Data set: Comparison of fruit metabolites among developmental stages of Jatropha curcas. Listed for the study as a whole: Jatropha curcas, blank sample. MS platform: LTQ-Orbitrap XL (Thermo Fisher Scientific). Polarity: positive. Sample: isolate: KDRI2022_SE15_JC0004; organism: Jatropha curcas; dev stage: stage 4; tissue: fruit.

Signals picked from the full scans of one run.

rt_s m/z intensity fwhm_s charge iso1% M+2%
650 247.081 4.8e4 12 - - -
652 818.412 2.8e5 578 - - -
652 195.063 1.0e5 170 - - -
652 237.091 6.5e4 105 - - -
652 357.045 6.5e4 14 - - -
652 236.089 5.1e4 140 - - -
654 1146.754 2.5e5 138 - - -
654 223.058 1.6e5 164 - - -
654 179.013 9.4e4 140 - - -
654 297.058 9.1e4 326 - - -
654 415.198 5.8e4 65 - - -
656 411.700 8.9e4 88 - - -
658 834.909 7.1e4 160 - - -
660 134.987 2.5e5 143 - - -
662 125.986 7.9e4 136 - - -
664 811.919 3.9e5 568 - - -
664 551.853 1.2e5 124 - - -
664 553.261 9.4e4 20 - - -
666 818.914 2.3e5 526 - - -
666 219.134 9.8e4 16 - - -
666 106.992 7.0e4 121 - - -
668 436.342 1.7e5 192 - - -
668 145.068 8.7e4 403 - - -
670 176.055 1.1e5 14 - - -
670 411.951 7.4e4 41 - - -
670 564.268 5.7e4 49 - - -
672 127.039 2.7e5 18 - - -
672 394.171 1.7e5 12 1 20 -
672 250.153 1.0e5 12 - - -
672 269.247 5.3e4 172 - - -
672 179.070 4.8e4 18 - - -
674 187.126 1.2e5 1183 - - -
674 118.086 7.9e4 16 - - -
676 207.044 1.2e5 14 - - -
676 223.021 6.2e4 20 - - -
676 253.068 4.7e4 16 - - -
678 318.064 4.1e5 29 1 13 -
678 553.596 6.1e4 8 - - -
680 188.092 1.5e5 12 - - -
680 206.102 1.1e5 12 - - -
